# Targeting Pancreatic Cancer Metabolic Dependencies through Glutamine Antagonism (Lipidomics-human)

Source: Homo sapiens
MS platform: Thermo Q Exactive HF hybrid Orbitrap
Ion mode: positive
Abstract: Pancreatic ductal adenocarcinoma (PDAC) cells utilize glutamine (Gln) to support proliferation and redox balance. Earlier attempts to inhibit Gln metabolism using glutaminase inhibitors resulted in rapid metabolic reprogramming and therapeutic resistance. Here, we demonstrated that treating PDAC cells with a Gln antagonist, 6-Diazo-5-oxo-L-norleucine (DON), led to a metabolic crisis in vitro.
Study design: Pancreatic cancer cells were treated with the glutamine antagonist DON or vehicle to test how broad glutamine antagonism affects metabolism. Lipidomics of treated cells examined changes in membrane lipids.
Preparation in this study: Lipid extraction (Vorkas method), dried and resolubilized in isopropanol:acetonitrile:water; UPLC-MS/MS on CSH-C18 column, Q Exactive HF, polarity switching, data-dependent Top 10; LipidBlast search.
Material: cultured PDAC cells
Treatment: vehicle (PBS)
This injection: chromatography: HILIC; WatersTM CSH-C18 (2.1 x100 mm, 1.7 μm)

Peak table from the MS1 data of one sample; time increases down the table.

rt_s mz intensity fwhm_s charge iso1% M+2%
346 194.0481 2.8e4 21 - - -
346 122.0966 2.4e4 53 - - -
346 204.0110 2.2e4 41 - - -
346 485.7462 2.2e4 26 - - -
346 213.0943 2.1e4 16 - - -
346 151.0865 2.1e4 6 - - -
346 182.1903 2.0e4 18 - - -
347 121.4583 9.9e4 6 - - -
347 371.0805 8.3e4 25 - - -
347 77.7586 8.1e4 8 - - -
347 121.4807 7.2e4 11 - - -
347 267.0646 5.4e4 22 - - -
347 303.9247 5.3e4 61 - - -
347 270.1035 4.1e4 22 - - -
347 203.9556 2.7e4 131 - - -
347 270.1901 2.6e4 31 - - -
348 226.2276 1.2e5 32 - - -
348 121.5024 1.1e5 8 - - -
348 168.0688 7.4e4 39 - - -
348 77.7246 5.4e4 12 - - -
348 178.0718 4.5e4 18 - - -
348 121.4360 4.1e4 11 - - -
348 93.0408 3.9e4 53 - - -
348 177.1123 3.4e4 49 - - -
348 212.1642 2.5e4 31 - - -
348 336.3253 2.4e4 21 - - -
348 135.0535 2.4e4 9 - - -
348 199.1694 2.3e4 29 - - -
348 196.1261 2.2e4 45 - - -
348 216.2261 2.1e4 13 - - -
348 234.9177 2.0e4 33 - - -
348 219.0473 2.0e4 26 - - -
350 212.0402 7.2e4 34 - - -
350 121.4361 5.1e4 19 - - -
350 77.7699 3.9e4 9 - - -
350 89.0255 3.3e4 17 - - -
350 284.2944 2.9e4 21 - - -
350 160.0616 2.5e4 23 - - -
350 268.8929 2.5e4 39 - - -
351 119.0353 1.3e5 19 - - -
351 91.0297 9.4e4 221 - - -
351 121.4619 5.4e4 9 - - -
351 269.1841 5.3e4 20 - - -
351 77.7376 5.2e4 14 - - -
351 77.7709 4.3e4 22 - - -
351 243.2066 3.5e4 11 - - -
351 267.0682 3.4e4 16 - - -
351 121.4848 3.3e4 12 - - -
351 269.1454 3.1e4 16 - - -
351 383.2169 3.0e4 25 - - -
351 248.1695 3.0e4 55 - - -
351 77.7132 2.7e4 21 - - -
351 420.3309 2.5e4 41 - - -
351 364.2686 2.4e4 39 - - -
351 280.2634 2.2e4 33 - - -
351 129.1023 2.1e4 46 - - -
351 315.3000 2.0e4 32 - - -
353 121.5033 1.0e5 16 - - -
353 290.0851 9.4e4 21 - - -
353 294.0997 9.2e4 19 - - -
353 77.7589 9.1e4 16 - - -
353 162.9291 6.6e4 120 - - -
353 77.7254 5.5e4 11 - - -
353 121.5254 5.0e4 14 - - -
353 109.0511 2.9e4 13 - - -
353 256.1754 2.8e4 29 - - -
353 164.0561 2.8e4 16 - - -
353 77.7636 2.8e4 14 - - -
353 121.4144 2.3e4 25 - - -
353 290.0341 2.3e4 38 - - -
353 77.7478 2.3e4 31 - - -
353 267.9334 2.0e4 18 - - -
354 136.0902 1.2e5 21 - - -
354 77.7367 9.7e4 9 - - -
354 212.1505 7.4e4 26 - - -
354 485.9220 5.1e4 19 - - -
354 165.9825 4.5e4 155 - - -
354 272.0958 3.9e4 16 - - -
354 134.0548 3.5e4 15 - - -
354 450.0537 2.6e4 17 - - -
354 365.2065 2.6e4 24 - - -
354 77.7146 2.5e4 9 - - -
354 121.4922 2.4e4 14 - - -
354 225.1961 2.4e4 41 - - -
354 267.9453 2.2e4 21 - - -
354 227.2310 2.0e4 26 - - -
355 137.0587 1.3e5 22 - - -
355 121.4605 9.3e4 5 - - -
355 121.5048 7.6e4 11 - - -
355 121.4819 6.7e4 6 - - -
355 191.0484 6.7e4 24 - - -
355 269.0255 6.3e4 14 - - -
355 77.7704 6.1e4 13 - - -
355 77.7258 5.8e4 8 - - -
355 240.1422 5.0e4 90 - - -
355 365.5862 4.4e4 8 - - -
355 203.1024 4.4e4 20 - - -
355 327.0072 3.9e4 45 - - -
355 73.0290 3.1e4 22 - - -
355 347.0770 2.9e4 16 - - -
355 219.1339 2.8e4 23 - - -
355 98.0240 2.7e4 23 - - -
355 293.1032 2.7e4 13 - - -
355 228.2069 2.7e4 45 - - -
355 100.0220 2.7e4 17 - - -
355 291.0683 2.6e4 45 - - -
355 136.0868 2.6e4 12 - - -
355 231.1431 2.4e4 39 - - -
355 123.0918 2.3e4 35 - - -
355 148.0868 2.3e4 30 - - -
355 104.0373 2.2e4 42 - - -
355 251.9812 2.1e4 18 - - -
355 209.0414 2.0e4 20 - - -
356 121.4592 1.0e5 18 - - -
356 136.0911 8.0e4 15 - - -
356 485.9317 5.7e4 17 - - -
356 140.0299 5.2e4 17 - - -
356 121.4371 5.1e4 19 - - -
356 267.1470 5.0e4 17 - - -
356 264.1439 4.6e4 33 - - -
356 231.1202 3.4e4 6 - - -
356 279.1586 3.2e4 49 - - -
356 162.0761 2.9e4 21 - - -
356 108.0811 2.6e4 46 - - -
356 213.1597 2.6e4 42 - - -
356 261.1304 2.5e4 37 - - -
356 486.1078 2.4e4 13 - - -
356 485.7565 2.4e4 12 - - -
356 268.0513 2.2e4 9 - - -
358 103.9558 1.1e5 44 - - -
358 97.0765 1.0e5 263 - - -
358 235.9128 1.0e5 130 - - -
358 279.0934 9.2e4 6 - - -
358 148.0426 9.0e4 22 - - -
358 359.2396 9.0e4 38 - - -
358 99.0921 7.9e4 16 - - -
358 121.4805 6.4e4 6 - - -
358 275.1456 6.1e4 14 - - -
358 124.0412 5.5e4 55 - - -
358 207.1240 5.3e4 47 - - -
358 90.0179 5.1e4 20 - - -
358 121.5247 4.9e4 17 - - -
358 480.1944 4.5e4 27 - - -
358 172.1524 4.4e4 25 - - -
358 375.2136 3.3e4 23 - - -
358 97.0401 3.2e4 16 - - -
358 137.0307 3.2e4 19 - - -
358 730.1646 3.0e4 28 - - -
358 127.1231 2.9e4 26 - - -
358 122.0065 2.8e4 108 - - -
358 212.0328 2.7e4 34 - - -
358 93.0216 2.5e4 17 - - -
358 160.0426 2.2e4 37 - - -
358 191.1107 2.2e4 63 - - -
358 215.0941 2.1e4 9 - - -
358 121.4954 2.1e4 12 - - -
359 77.7361 8.4e4 23 - - -
359 77.7136 2.9e4 18 - - -
359 203.1107 2.7e4 24 - - -
359 77.7648 2.2e4 19 - - -
359 138.0045 2.0e4 17 - - -
360 99.0557 5.9e4 57 - - -
360 106.0529 2.9e4 167 - - -
360 246.1139 2.8e4 21 - - -
360 400.2432 2.6e4 50 - - -
361 77.7594 7.9e4 18 - - -
361 176.0376 6.5e4 29 - - -
361 305.1239 3.6e4 26 - - -
361 125.0904 2.4e4 113 - - -
361 264.0816 2.2e4 19 - - -
361 213.0944 2.1e4 28 - - -
363 268.1860 9.9e4 14 - - -
363 132.1020 7.9e4 34 - - -
363 329.0046 3.1e4 29 - - -
363 172.0969 2.5e4 33 - - -
363 240.1522 2.3e4 35 - - -
363 214.1548 2.2e4 20 - - -
363 187.1067 2.2e4 24 - - -
364 81.0454 9.8e4 209 - - -
364 212.0385 6.9e4 25 - - -
364 257.1127 3.0e4 21 - - -
364 258.1087 2.5e4 18 - - -
365 77.7607 4.6e4 9 - - -
365 121.4826 3.8e4 12 - - -
365 324.0913 3.1e4 18 - - -
365 246.1332 2.4e4 42 - - -
367 121.4604 5.9e4 8 - - -
367 77.7599 5.1e4 8 - - -
367 121.5057 4.7e4 13 - - -
367 77.7713 3.4e4 17 - - -
367 485.9393 2.7e4 17 - - -
368 184.0969 1.4e5 21 - - -
368 77.7382 4.4e4 8 - - -
368 186.1141 3.5e4 26 - - -
368 77.7722 3.0e4 27 - - -
369 268.0265 9.6e4 7 - - -
369 220.0602 8.2e4 5 - - -
369 220.1783 7.2e4 13 - - -
369 121.4591 4.8e4 5 - - -
369 145.0144 2.8e4 19 - - -
369 97.0289 2.6e4 17 - - -
369 171.9594 2.5e4 69 - - -
369 136.0337 2.1e4 8 - - -
371 214.0686 8.2e4 19 - - -
371 276.1260 4.2e4 26 - - -
371 197.0084 2.8e4 59 - - -
371 258.0734 2.7e4 20 - - -
371 280.1328 2.6e4 25 - - -
372 182.0561 5.4e4 19 - - -
372 178.0532 3.0e4 25 - - -
372 121.4833 2.1e4 14 - - -
373 127.0156 2.2e4 19 - - -
375 136.9499 2.5e4 75 - - -
375 204.1231 2.4e4 41 - - -
377 158.1177 1.7e5 17 - - -
377 124.0413 5.8e4 24 - - -
377 121.5066 3.0e4 12 - - -
377 178.0533 2.6e4 8 - - -
379 152.0567 2.8e4 27 - - -
380 141.0509 6.5e4 49 - - -
380 96.9578 5.9e4 142 - - -
382 74.0608 5.8e4 15 - - -
383 87.0559 5.6e4 23 - - -
384 121.4625 3.1e4 14 - - -
384 218.0798 2.0e4 21 - - -
386 146.0812 1.6e5 15 - - -
386 137.0459 7.1e4 18 - - -
386 77.7616 2.3e4 11 - - -
389 250.1283 2.1e4 20 - - -
390 121.5080 2.7e4 10 - - -
390 85.0291 2.3e4 20 - - -
391 370.1534 8.0e4 25 1 14 -
391 124.0413 5.7e4 14 - - -
391 100.0398 3.3e4 25 - - -
391 187.1442 2.5e4 15 - - -
393 146.1176 2.9e4 31 - - -
394 121.9663 2.4e4 52 - - -
395 218.0816 2.4e4 14 - - -
398 300.1201 4.1e4 24 - - -
398 289.0399 3.6e4 14 - - -
398 77.7622 2.7e4 9 - - -
401 120.0663 5.6e4 6 - - -
401 121.4636 4.4e4 20 - - -
403 120.1035 9.8e4 7 - - -
403 137.0688 2.3e4 6 - - -
404 121.4638 8.2e4 4 - - -
404 77.7619 6.5e4 5 - - -
404 258.1697 4.8e4 17 - - -
404 121.5299 3.5e4 11 - - -
404 84.0563 2.5e4 17 - - -
404 124.9560 2.0e4 13 - - -
406 144.0656 1.6e5 23 - - -
406 194.0845 1.3e5 20 1 19 -
406 121.5060 5.6e4 21 - - -
406 126.0663 5.2e4 100 - - -
406 84.0451 4.7e4 20 - - -
406 478.1454 3.8e4 7 - - -
406 242.1577 3.7e4 24 - - -
406 213.0935 3.3e4 8 - - -
406 298.1141 3.1e4 14 - - -
406 261.1205 2.9e4 53 - - -
407 148.0392 1.5e5 14 - - -
407 115.0869 1.3e5 12 - - -
407 77.7628 1.1e5 11 - - -
407 330.0589 1.0e5 15 - - -
407 193.0948 9.2e4 27 - - -
407 170.0923 8.4e4 32 - - -
407 77.0390 8.4e4 7 - - -
407 102.0468 7.0e4 7 - - -
407 190.0499 4.8e4 16 - - -
407 188.0318 4.3e4 14 - - -
407 145.0135 3.8e4 58 - - -
407 245.0764 3.0e4 17 - - -
407 454.1185 2.9e4 11 - - -
407 227.1386 2.7e4 27 - - -
407 163.9880 2.5e4 20 - - -
407 400.2433 2.5e4 35 - - -
407 70.0659 2.3e4 11 - - -
407 328.1595 2.2e4 11 - - -
408 129.1308 1.7e5 12 - - -
408 212.1504 1.3e5 18 - - -
408 121.4859 1.0e5 11 - - -
408 176.0700 1.0e5 4 - - -
408 267.0584 9.6e4 15 - - -
408 212.0375 7.3e4 4 - - -
408 121.5308 6.9e4 10 - - -
408 98.0780 4.8e4 8 - - -
408 166.5952 4.1e4 8 - - -
408 178.1175 4.0e4 7 - - -
408 121.4972 4.0e4 15 - - -
408 120.3935 3.4e4 17 - - -
408 118.0884 2.6e4 13 - - -
408 169.0971 2.3e4 12 - - -
408 248.1694 2.1e4 18 - - -
408 115.1233 2.1e4 14 - - -
410 121.4648 1.6e5 7 - - -
410 166.0511 1.4e5 16 2 31 -
410 77.7286 8.0e4 16 - - -
410 103.0734 6.5e4 15 - - -
410 391.0929 6.1e4 19 - - -
410 121.4433 6.1e4 8 - - -
410 119.0726 5.5e4 11 - - -
410 486.1292 4.6e4 14 - - -
410 77.7691 3.8e4 14 - - -
410 170.1173 3.5e4 22 - - -
410 77.7507 3.3e4 18 - - -
410 348.0015 3.1e4 19 - - -
410 121.5017 2.8e4 20 - - -
410 220.1774 2.5e4 19 - - -
410 143.0109 2.3e4 149 - - -
410 121.4529 2.2e4 14 - - -
410 77.7853 2.2e4 11 - - -
410 121.5737 2.1e4 15 - - -
411 77.7398 1.3e5 13 - - -
411 119.0733 9.3e4 16 - - -
411 121.4873 8.5e4 12 - - -
411 214.0987 7.4e4 30 - - -
411 269.0255 6.3e4 20 - - -
411 165.1137 5.9e4 23 - - -
411 77.7173 5.0e4 8 - - -
411 207.1128 4.9e4 14 - - -
411 165.6195 3.7e4 20 - - -
411 255.0866 3.7e4 23 - - -
411 119.7940 3.5e4 14 - - -
411 127.0980 3.4e4 16 - - -
411 120.3691 3.4e4 18 - - -
411 166.1184 3.3e4 12 - - -
411 77.7439 3.2e4 14 - - -
411 77.7565 2.9e4 20 - - -
411 121.4704 2.4e4 18 - - -
411 120.0297 2.0e4 18 - - -
413 152.1075 1.8e5 13 - - -
413 77.7621 1.4e5 8 - - -
413 121.5306 8.7e4 5 - - -
413 485.9474 8.6e4 13 - - -
413 286.0856 8.6e4 18 - - -
413 168.0689 8.2e4 30 - - -
413 105.0703 8.1e4 17 - - -
413 172.1161 8.1e4 173 - - -
413 294.1538 7.4e4 22 - - -
413 110.0780 7.2e4 17 - - -
413 121.0648 6.4e4 18 3 30 -
413 148.0756 6.2e4 9 - - -
413 125.9539 5.9e4 9 - - -
413 121.4665 5.0e4 7 - - -
413 174.1066 4.4e4 17 - - -
413 121.5105 4.4e4 7 - - -
413 393.0778 4.4e4 9 - - -
413 534.1901 4.1e4 11 - - -
413 77.7679 4.1e4 16 - - -
413 760.5832 4.1e4 17 - - -
413 77.7515 3.9e4 16 - - -
413 732.5523 3.6e4 19 - - -
413 415.0595 3.4e4 16 - - -
413 121.4197 3.4e4 16 - - -
413 77.7842 3.3e4 13 - - -
413 121.5198 3.1e4 9 - - -
413 172.1329 3.1e4 17 - - -
413 271.0226 2.6e4 23 - - -
413 518.2126 2.5e4 11 - - -
413 77.7055 2.5e4 16 - - -
413 172.0757 2.4e4 8 - - -
413 296.1133 2.4e4 10 - - -
413 273.0213 2.2e4 18 - - -
413 217.1397 2.2e4 9 - - -
413 123.0807 2.1e4 28 - - -
414 194.0846 1.7e5 65 - - -
414 77.7399 1.4e5 5 - - -
414 140.0794 1.3e5 17 - - -
414 102.0469 1.0e5 8 - - -
414 93.0704 1.0e5 17 - - -
414 369.1111 9.7e4 18 - - -
414 121.4415 9.2e4 9 - - -
414 178.1177 8.7e4 7 - - -
414 98.0781 8.1e4 9 - - -
414 165.5792 7.0e4 13 - - -
414 77.7277 6.9e4 13 - - -
414 77.7738 6.1e4 9 - - -
414 119.7691 6.1e4 10 - - -
414 166.5956 6.0e4 5 - - -
414 120.3942 5.1e4 9 - - -
414 77.7416 4.2e4 12 - - -
414 276.1436 4.2e4 14 - - -
414 150.0268 4.1e4 8 - - -
414 77.7429 4.1e4 11 - - -
414 404.2171 3.9e4 14 - - -
414 397.1102 3.7e4 16 - - -
414 191.1107 3.6e4 12 - - -
414 77.7748 3.6e4 11 - - -
414 251.0539 3.6e4 23 - - -
414 121.5033 3.4e4 14 - - -
414 544.2173 3.3e4 9 - - -
414 77.7571 3.3e4 14 - - -
414 121.5151 3.1e4 10 - - -
414 163.0796 2.8e4 15 - - -
414 126.0551 2.6e4 25 - - -
414 77.7648 2.6e4 21 - - -
414 77.7713 2.6e4 21 - - -
414 77.7369 2.5e4 17 - - -
414 121.5235 2.5e4 15 - - -
